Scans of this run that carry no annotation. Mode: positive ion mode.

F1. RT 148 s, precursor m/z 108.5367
89.9464 40
96.0106 40
97.5144 45
98.5110 100

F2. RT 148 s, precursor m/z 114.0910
92.0437 51
114.0889 100

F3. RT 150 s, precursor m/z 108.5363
77.4986 25
89.5076 24
96.0087 28
98.0196 21
98.5104 100
99.1644 9

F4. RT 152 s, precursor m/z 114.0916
85.0653 37
114.0894 100

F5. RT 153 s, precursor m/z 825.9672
245.8949 36
251.9418 36
255.0563 30
263.9038 92
355.9156 33
388.8802 29
409.2189 51
432.0777 32
533.8511 29
588.9777 30
598.9728 38
628.7693 55
693.9650 38
705.6063 37
711.9361 29
781.1439 38
822.0019 33
825.9582 100

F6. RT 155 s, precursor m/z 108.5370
86.0084 46
87.0050 50
88.5098 46
89.5094 55
96.0105 36
98.5115 100
98.5457 8

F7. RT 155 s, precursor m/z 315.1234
84.0471 42
149.0603 100
149.0747 60
157.1190 50
168.1325 42
177.0056 62
187.0572 29
203.0628 45
204.1066 50
237.9087 27
248.1632 20
278.9150 29
281.2872 53
297.2340 22
299.1977 48

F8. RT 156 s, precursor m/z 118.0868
81.1457 38
118.0860 100

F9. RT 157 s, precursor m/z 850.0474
175.9943 50
229.1210 28
242.9271 28
271.9312 40
286.9774 30
301.0682 27
340.9329 28
429.9278 32
432.9380 37
451.0632 30
535.0648 34
558.9758 28
644.8730 42
661.1848 33
675.9802 61
676.9967 35
807.9975 100
808.9907 48

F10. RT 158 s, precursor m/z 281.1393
174.9857 55
204.0870 38
220.9296 49
263.2069 48
265.1410 67
265.2621 40
279.1279 49
281.1393 100

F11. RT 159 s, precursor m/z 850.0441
210.9223 20
210.9569 28
257.1403 21
262.1308 27
270.9061 32
312.9242 22
313.7652 25
317.9342 21
324.9196 25
339.0963 23
339.9535 25
451.9629 27
483.1968 21
484.0844 25
514.9374 34
594.0499 21
808.0057 100
850.0422 37

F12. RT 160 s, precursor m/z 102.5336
84.3390 18
88.0223 100
88.0373 15
88.5192 44
90.5247 54

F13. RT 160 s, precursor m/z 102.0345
88.0234 100
97.0260 38

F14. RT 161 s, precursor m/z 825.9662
320.9184 25
328.9885 21
340.8922 22
359.8644 25
451.8992 19
460.0324 19
497.1172 26
539.1952 23
545.1498 23
557.0406 20
573.0502 27
573.1311 20
581.9487 18
673.9479 25
693.9506 28
742.0527 22
768.8856 20
825.9637 100

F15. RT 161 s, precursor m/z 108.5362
96.0087 41
97.5153 65
97.5615 22
98.1416 19
98.5120 100
99.7592 25

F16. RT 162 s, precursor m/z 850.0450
234.9622 27
323.1875 23
339.1768 20
358.9488 24
451.9585 37
471.9537 23
499.2028 25
505.2885 21
576.9402 23
577.3318 22
605.9066 25
607.8851 25
667.9904 24
676.9810 21
789.2827 25
807.9960 100
809.0082 44
850.0369 48

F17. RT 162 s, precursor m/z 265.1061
76.0355 78
98.9745 96
157.0818 54
177.9220 28
231.1264 96
243.0231 100
249.1164 83

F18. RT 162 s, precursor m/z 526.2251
82.9463 35
129.0527 51
161.0582 39
163.0701 26
164.0820 44
191.1442 32
229.0638 27
254.1017 33
281.1308 29
299.1292 26
317.1376 35
318.1468 100
350.9303 26
408.0777 31
435.1536 36
487.1639 33
500.8253 34
523.2938 44

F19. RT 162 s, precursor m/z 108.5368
76.9797 45
86.0030 39
87.0051 34
98.5106 100
108.5336 31

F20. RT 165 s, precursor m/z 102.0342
74.9766 32
79.0177 58
79.0658 7
83.1057 42
84.9590 30
88.0243 100
91.0261 55
97.0288 61
97.1358 10

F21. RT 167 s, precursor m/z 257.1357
89.0616 22
109.0602 29
120.9851 22
145.8128 27
177.1062 21
190.1258 19
193.0010 23
202.0443 20
221.0683 20
239.1431 27
240.1667 35
257.1362 100

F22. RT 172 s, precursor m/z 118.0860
101.3378 16
118.0870 100

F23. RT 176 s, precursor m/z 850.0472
179.8949 36
238.9863 39
320.9077 34
431.9620 31
443.0138 43
503.9575 33
505.1342 34
563.0389 37
563.7703 34
565.9909 46
585.9614 35
593.9672 52
608.0809 35
618.0186 33
666.7831 34
807.9982 100
814.1270 41
850.0488 81

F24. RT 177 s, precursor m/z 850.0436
229.0186 33
248.9218 34
255.9906 38
299.9342 56
317.9390 36
397.0217 30
456.9677 29
508.0762 36
518.9689 37
545.1964 31
606.2050 29
674.4023 30
674.5313 37
679.9945 32
795.2978 32
807.9941 100
808.0792 75
850.0419 55

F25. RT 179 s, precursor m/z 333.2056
98.0707 37
131.0727 30
149.0589 100
150.0635 41
155.0775 40
177.1142 41
191.0287 34
207.0740 32
221.0299 33
240.9696 41
249.0880 47
250.9395 39
268.9919 53
299.1532 39
315.1223 30
316.1783 44
317.1617 38
327.1737 43

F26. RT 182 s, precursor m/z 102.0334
88.0204 24
97.0277 100

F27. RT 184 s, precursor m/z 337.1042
133.0809 21
177.1142 40
188.1002 45
189.0884 27
227.0494 27
232.1278 49
243.0293 38
267.1530 25
274.1451 39
296.6931 50
301.1785 38
304.3157 4
321.0789 27
329.1833 46
329.6921 32
337.1009 100

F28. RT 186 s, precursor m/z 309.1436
99.0773 22
125.0930 36
139.0493 23
141.0656 10
233.1162 22
249.0975 34
251.0875 32
275.1696 24
291.1381 21
291.2633 17
305.1242 22
307.1102 28
309.1476 100

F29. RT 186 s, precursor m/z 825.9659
181.0487 58
237.0266 57
310.8807 44
334.1141 50
337.9002 79
391.9205 41
393.1927 42
445.9385 48
449.9279 56
469.9045 41
487.9496 46
489.0392 52
535.8696 51
539.1326 51
561.9263 52
648.2037 48
678.3833 45
825.9590 100

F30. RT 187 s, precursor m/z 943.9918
285.0341 8
321.1215 7
332.0968 8
387.1495 7
399.7039 8
484.2110 9
529.1353 8
561.2103 8
567.1598 7
608.0418 9
674.8773 7
717.0907 7
717.7936 10
724.0279 7
748.8429 8
854.4329 8
942.4397 8
943.9935 100

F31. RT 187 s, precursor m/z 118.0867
82.0201 31
118.0885 100

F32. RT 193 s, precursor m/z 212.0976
89.0642 100
176.0758 28
176.9765 64
193.0838 68
195.1250 78

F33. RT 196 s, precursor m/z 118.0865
91.0602 21
118.0852 100

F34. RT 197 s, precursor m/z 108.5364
87.0904 41
96.0088 91
98.0117 100
103.8529 23

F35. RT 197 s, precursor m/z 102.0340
87.9497 12
88.0224 100
97.0321 100

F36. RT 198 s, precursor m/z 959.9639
347.9500 29
447.1998 21
449.9112 22
454.0699 19
485.3185 31
495.1028 23
581.1643 30
587.2233 23
631.2646 21
704.3663 21
709.2392 30
732.0848 21
788.9590 29
830.7458 20
863.6274 21
901.7139 22
957.9847 39
959.9680 100

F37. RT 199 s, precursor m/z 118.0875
87.1146 9
118.0869 100

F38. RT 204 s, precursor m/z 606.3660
133.0351 27
155.0776 38
177.1090 29
239.1435 47
240.1496 28
250.1372 26
329.1510 26
383.8788 27
399.1241 27
409.1508 25
437.7370 26
459.2571 31
558.3181 29
589.3406 50
589.8566 27
598.3582 100
599.2068 26
600.4971 27

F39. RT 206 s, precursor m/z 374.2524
79.0551 9
109.0997 9
127.1119 11
144.1039 8
145.0457 9
167.1437 13
171.1403 16
193.1253 9
213.1510 8
230.9208 13
236.2712 10
241.0621 9
282.0848 12
286.0417 9
298.1740 10
307.9084 8
316.8714 8
374.2556 100

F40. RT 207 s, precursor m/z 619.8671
139.0141 94
201.0904 86
239.1492 85
246.1475 100
330.9420 74
376.1165 78
382.2326 78
412.7451 85
436.1492 66
465.1288 77
493.2817 65
506.2450 68
519.1091 74
558.0357 66
611.3353 88
617.2626 94
618.2162 74
619.8583 72

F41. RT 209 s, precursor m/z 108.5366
87.0032 34
97.5104 27
98.0175 38
98.5130 100
98.7451 13

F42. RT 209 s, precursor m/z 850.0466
161.9980 18
231.9066 17
245.9323 16
247.9284 19
265.9714 15
319.9220 15
342.8770 15
395.0197 15
433.9557 15
563.9672 21
565.2438 18
566.9702 20
571.0768 22
590.7979 22
620.2196 18
808.0025 100
832.1782 23
850.0459 29

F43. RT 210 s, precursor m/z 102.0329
79.8152 100
88.0242 92
99.5288 77

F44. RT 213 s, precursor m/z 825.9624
315.8990 33
340.9142 33
341.1638 39
454.0061 36
484.1233 35
486.9486 33
511.7975 38
515.0767 40
565.9482 36
581.9357 53
671.1535 34
678.0154 38
684.2361 47
714.5215 38
822.0473 44
823.0109 34
823.2780 67
825.9628 100

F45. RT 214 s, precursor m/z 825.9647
201.9258 23
245.8919 28
263.9103 25
271.0958 25
277.0922 24
283.1142 21
295.0927 36
303.0858 26
397.2039 23
407.9010 21
419.2448 29
444.9953 28
554.8893 20
571.3289 23
575.1271 23
751.2766 36
767.5082 37
825.9658 100

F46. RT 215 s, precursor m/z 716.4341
89.0587 35
181.0470 100
243.1285 52
295.1577 39
331.1448 39
342.2261 48
343.1130 59
352.0746 40
389.0765 38
531.0808 36
597.3638 44
673.2466 37
680.3837 45
699.3894 50
699.9153 35
707.9409 66
709.4246 43
716.4272 39

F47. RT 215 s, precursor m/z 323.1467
113.0595 31
148.9042 17
169.1654 38
177.0799 15
211.1475 36
264.9287 23
277.1420 20
283.0608 24
293.1358 27
296.1866 49
300.9233 35
321.1609 29
323.1460 100

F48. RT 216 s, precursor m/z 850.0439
123.0471 22
173.9904 31
195.0975 25
245.9439 24
246.9186 28
252.0809 23
271.1712 37
387.1144 22
419.9779 25
470.1633 23
471.9683 23
564.2333 31
675.9821 24
706.9593 26
807.3295 23
807.9986 100
808.9989 28
850.0548 44

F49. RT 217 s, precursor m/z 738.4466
117.0899 53
129.1002 48
131.0705 41
208.0909 38
229.1451 49
289.1671 41
313.1845 43
364.9395 39
379.9007 37
452.9862 55
607.2629 45
653.4276 41
681.9661 36
709.2075 35
721.4255 42
729.9314 38
733.4086 35
738.4510 100

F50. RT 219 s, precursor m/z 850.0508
245.9355 30
248.9127 30
288.1099 31
319.9435 33
320.9114 29
347.0013 30
352.0297 26
359.9399 29
520.8681 25
534.9404 27
561.0031 27
655.9706 26
675.9752 25
693.9688 26
808.0042 100
808.9901 29
840.0134 30
850.0439 58

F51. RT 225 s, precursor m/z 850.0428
190.0628 17
213.0118 23
299.9239 17
359.9438 20
361.1403 19
415.2045 17
435.2489 17
520.9272 26
563.9875 19
565.3528 18
577.4512 24
583.9562 21
605.3634 17
636.9763 20
698.3434 19
807.9968 100
809.0121 33
850.0526 22

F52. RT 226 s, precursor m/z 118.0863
100.0234 33
118.0857 100

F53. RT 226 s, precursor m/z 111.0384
87.0041 94
88.0223 83
91.0242 29
93.0362 35
99.0128 76
109.0353 100
109.0831 13

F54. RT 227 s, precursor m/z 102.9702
79.0163 100
88.0255 55
89.0249 52
97.0262 36
100.0353 44

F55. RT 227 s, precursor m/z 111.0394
74.9731 11
79.0148 38
81.9336 13
87.0023 35
88.0221 100
91.0298 29
97.0320 38
99.0128 36
100.0287 37
102.0314 19
107.0495 21

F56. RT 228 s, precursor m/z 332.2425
96.0378 19
107.0578 22
137.1336 17
145.0480 20
149.0587 100
207.1253 16
213.1712 25
215.1495 18
273.0137 18
280.0616 27
297.1997 18
307.9362 18
313.1067 28
313.2051 19
316.1250 19
317.1190 17
330.1936 19
332.2428 22

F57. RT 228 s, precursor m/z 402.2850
99.0495 20
145.0528 29
165.0943 25
167.1158 17
167.9882 20
216.9026 17
227.0581 22
268.2195 17
292.9789 21
310.1238 15
310.2008 22
321.1497 20
341.1967 20
350.2041 19
373.0920 16
400.2738 21
400.3237 16
402.2842 100

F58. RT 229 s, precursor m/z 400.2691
82.9444 26
151.0757 27
153.1254 30
163.1385 24
189.1156 38
197.1532 44
221.1539 26
284.9969 36
329.1650 32
330.2443 27
331.2421 24
338.9824 36
343.1089 38
345.2295 29
358.1090 21
380.9200 35
383.2748 23
400.2663 100

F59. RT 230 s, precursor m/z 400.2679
149.1371 18
195.1086 12
219.0807 15
233.2285 12
239.1586 16
292.6901 14
343.1976 14
356.1483 12
357.2447 13
361.9341 16
367.2064 14
375.2074 19
381.2334 15
383.1468 12
383.2440 13
385.2314 14
398.2705 12
400.2715 100

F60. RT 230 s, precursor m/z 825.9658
137.0221 46
187.0791 36
196.9204 35
254.9231 38
263.9072 44
281.1408 38
335.0268 34
345.0230 34
388.1907 38
452.9015 35
583.9376 42
585.9906 34
671.5351 36
682.8696 36
693.9404 51
711.9312 36
822.0308 40
825.9648 100

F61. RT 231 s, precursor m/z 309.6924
135.0790 87
144.0109 83
144.0348 89
181.0889 35
208.9233 68
220.8645 73
221.1651 100
221.9353 51
224.9872 33
275.1895 78
277.8672 78
290.0975 17
292.0443 100
309.6954 100

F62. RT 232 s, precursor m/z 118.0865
117.9648 22
118.0426 32
118.0858 100

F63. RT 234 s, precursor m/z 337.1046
131.9892 46
140.9616 64
186.0716 100
202.1093 46
243.0384 66
247.0903 81
255.2055 42
256.2164 39
271.0596 63
278.2316 60
283.0037 58
302.0621 93
306.9742 46
316.9174 100
317.1581 34
320.1176 52
335.1754 52
335.2413 42

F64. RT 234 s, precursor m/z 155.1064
119.0837 54
137.0941 33
155.1025 100

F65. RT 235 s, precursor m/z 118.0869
110.4577 7
118.0864 100

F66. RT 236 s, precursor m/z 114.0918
100.0254 57
114.0945 100

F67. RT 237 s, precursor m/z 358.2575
85.0304 8
95.0856 16
105.0678 10
107.0845 7
130.0459 8
130.0731 9
135.1227 10
151.1510 7
163.0700 7
169.1626 8
197.1546 9
237.0907 7
243.0043 7
261.0534 8
271.1512 7
316.9243 7
349.1819 10
358.2599 100

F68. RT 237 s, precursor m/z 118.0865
86.8216 16
118.0855 100

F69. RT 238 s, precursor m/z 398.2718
103.0735 100
130.0890 38
135.0858 57
146.1539 36
147.0999 67
171.0242 25
185.0507 46
204.1493 40
267.0586 32
268.1415 43
277.2013 27
303.1618 28
306.1772 58
341.2446 26
378.2090 41
380.1949 37
392.2628 41
398.2755 60

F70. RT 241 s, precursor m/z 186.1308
117.9627 14
126.0956 62
145.0984 33
163.1136 100
181.1022 35
181.1264 74
181.1852 9
181.9433 17
186.1314 50

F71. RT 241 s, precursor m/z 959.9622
167.0723 62
226.9474 48
298.9263 45
436.1700 42
615.1555 37
661.0208 43
676.1482 38
721.1528 45
760.7435 41
762.0161 44
781.1105 38
816.2214 45
819.3594 40
837.6929 60
841.5120 39
941.0669 39
957.9885 51
959.9679 100

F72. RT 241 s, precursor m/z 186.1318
85.0653 37
107.0506 40
139.0728 42
139.1150 39
148.9818 36
158.1174 63
163.1120 100
181.1320 69
186.1332 69

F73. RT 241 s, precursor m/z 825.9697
120.8364 31
203.0629 34
208.0736 48
211.0752 30
238.9587 30
247.8878 38
248.9155 33
262.9004 34
319.9327 37
349.3901 34
401.1558 32
411.1111 31
502.1205 34
528.1754 56
695.9340 35
812.9306 35
822.0304 40
825.9623 100

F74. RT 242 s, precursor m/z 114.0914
82.5394 36
114.0925 100

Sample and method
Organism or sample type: Homo sapiens
Instrument: maXis
Study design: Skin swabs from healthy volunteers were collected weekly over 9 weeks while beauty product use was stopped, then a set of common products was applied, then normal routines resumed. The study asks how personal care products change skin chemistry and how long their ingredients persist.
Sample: clinical group: healthy; treatment: personal products before study; time: week 0.5; method: C18 positive ESI, maXis Q-TOF; material: skin swab, Armpit
Data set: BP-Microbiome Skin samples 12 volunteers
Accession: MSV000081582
